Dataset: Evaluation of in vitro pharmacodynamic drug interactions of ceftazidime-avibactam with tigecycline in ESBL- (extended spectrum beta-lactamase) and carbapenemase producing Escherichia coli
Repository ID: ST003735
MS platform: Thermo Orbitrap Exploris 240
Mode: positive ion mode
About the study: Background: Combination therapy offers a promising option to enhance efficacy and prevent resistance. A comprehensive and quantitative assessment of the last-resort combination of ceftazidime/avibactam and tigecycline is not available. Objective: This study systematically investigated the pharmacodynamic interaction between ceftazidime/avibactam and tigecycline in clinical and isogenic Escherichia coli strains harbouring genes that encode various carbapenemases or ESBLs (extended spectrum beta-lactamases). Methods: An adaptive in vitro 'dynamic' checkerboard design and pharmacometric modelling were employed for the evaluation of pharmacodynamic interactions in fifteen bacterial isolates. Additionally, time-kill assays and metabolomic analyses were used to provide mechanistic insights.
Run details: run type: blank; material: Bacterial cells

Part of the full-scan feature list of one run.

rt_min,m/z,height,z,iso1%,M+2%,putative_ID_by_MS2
0.09,122.0810,1.1e6,-,-,-,
0.09,132.1017,1.0e6,-,-,-,C6H14NO2+
0.09,60.0443,5.2e5,-,-,-,
0.09,86.0963,4.7e5,-,-,-,C5H12N+
0.09,150.0581,4.4e5,-,-,-,
0.24,116.0705,2.5e6,-,-,-,C5H10NO2+
0.24,122.0810,9.8e5,-,-,-,
0.24,60.0443,4.7e5,-,-,-,
0.43,116.0704,2.7e6,-,-,-,C5H10NO2+
0.43,132.1017,1.1e6,-,-,-,
0.43,118.0861,5.7e5,-,-,-,
0.43,60.0443,5.3e5,-,-,-,
0.43,86.0963,5.2e5,-,-,-,C5H12N+
0.43,150.0581,4.8e5,-,-,-,C5H11NO2S [M+H]+
0.43,70.0650,4.2e5,-,-,-,
0.44,122.0810,1.1e6,-,-,-,
0.55,132.1017,1.1e6,-,-,-,
0.55,122.0810,1.1e6,-,-,-,
0.55,86.0963,4.5e5,-,-,-,C5H12N+
0.55,150.0582,4.4e5,-,-,-,
0.67,166.0861,8.7e5,-,-,-,C9H11NO2 [M+H]+
0.67,60.0443,5.8e5,-,-,-,
0.67,70.0650,4.7e5,-,-,-,
0.69,628.1940,9.8e6,1,50,35,
0.69,654.3311,1.1e6,1,36,8,
0.69,637.3045,4.6e5,1,35,-,
0.71,371.1010,7.1e6,1,21,16,
0.71,554.1755,6.9e6,1,42,27,
0.71,223.0635,1.7e6,1,6,11,
0.71,355.0698,1.3e6,-,-,-,
0.71,445.1198,1.1e6,-,-,-,
0.71,537.1490,1.1e6,1,36,27,
0.71,463.1304,7.4e5,1,33,24,
0.71,519.1385,6.7e5,1,42,28,
0.71,297.0822,5.8e5,-,-,-,
0.72,485.2894,2.7e6,1,31,11,
0.72,502.3160,2.3e6,1,34,-,
0.72,512.4153,2.1e6,1,28,4,
0.72,468.3892,1.9e6,1,27,4,
0.72,424.3631,1.9e6,1,22,4,
0.72,526.4309,1.7e6,1,33,6,
0.72,556.4413,1.7e6,1,31,7,
0.72,482.4048,1.7e6,1,23,-,C25H56NO7+
0.72,570.4570,1.6e6,1,38,6,
0.72,600.4675,1.5e6,1,35,9,
0.72,614.4830,1.3e6,1,30,6,
0.72,438.3787,1.3e6,1,27,-,C23H52NO6+
0.72,644.4935,1.2e6,1,40,8,C32H70NO11+
0.72,658.5091,1.0e6,1,32,-,
0.72,380.3369,9.7e5,1,26,-,
0.72,702.5352,9.6e5,1,31,7,
0.72,394.3525,8.3e5,1,23,-,
0.72,688.5195,8.0e5,1,35,-,
0.72,540.4465,7.2e5,1,28,-,
0.72,452.3944,6.4e5,1,25,-,C24H54NO6+
0.72,496.4204,6.3e5,1,32,-,
0.72,746.5615,5.9e5,1,46,15,
0.72,584.4727,5.5e5,1,42,-,
0.72,363.3103,5.3e5,1,25,-,
0.72,628.4986,5.1e5,1,32,-,
0.72,732.5456,4.9e5,1,43,-,
0.72,377.3260,4.8e5,1,20,-,
0.72,758.2206,4.5e5,-,-,-,
0.72,226.1800,4.2e5,1,16,-,
0.74,504.3234,1.1e6,1,24,-,
0.75,702.2125,7.1e6,1,59,39,
0.75,776.2311,4.5e6,1,67,49,
0.75,536.1649,3.7e6,1,39,24,
0.75,610.1834,1.4e6,1,50,32,
0.75,788.2954,1.2e6,1,37,8,
0.75,429.0885,5.1e5,1,32,21,
0.75,171.1378,4.6e5,-,-,-,C10H19O2+
0.77,326.3777,1.8e7,1,24,3,C22H48N+
0.77,663.4528,8.6e6,1,47,12,
0.77,680.4792,4.1e6,1,45,11,
0.77,850.2497,2.0e6,1,78,60,
0.77,338.3415,1.5e6,1,20,-,C22H43NO [M+H]+
0.77,312.3258,7.3e5,1,20,-,C20H42NO+
0.78,228.1956,7.1e5,1,18,-,C13H26NO2+
0.80,304.2995,1.3e7,1,20,2,C21H38N [M]+
0.80,309.2269,1.6e6,1,15,-,C15H33O6+
0.80,284.3309,5.5e5,1,20,-,C19H42N+
0.81,251.1851,8.3e5,-,-,-,
0.83,270.3153,4.9e6,1,19,-,C18H40N+
0.83,652.4105,8.7e5,-,-,-,
0.83,358.3677,4.3e5,-,-,-,
0.84,432.2801,7.4e6,-,-,-,
0.84,388.2539,7.1e6,1,18,2,C16H34O9 [M+NH4]+
0.84,344.2276,5.0e6,1,15,-,
0.84,174.1851,3.5e6,1,9,-,
0.84,239.1488,2.7e6,1,10,-,
0.84,283.1749,2.6e6,1,13,-,
0.84,218.2113,2.0e6,1,12,-,
0.84,300.2014,2.0e6,1,13,-,
0.84,608.3845,1.5e6,-,-,-,C26H54O14 [M+NH4]+
0.84,327.2011,1.4e6,1,14,-,
0.84,186.2215,1.2e6,1,13,-,C12H28N+
0.84,230.2477,8.6e5,1,14,-,
0.84,188.2008,8.4e5,1,10,-,
0.84,409.1833,7.0e5,-,-,-,
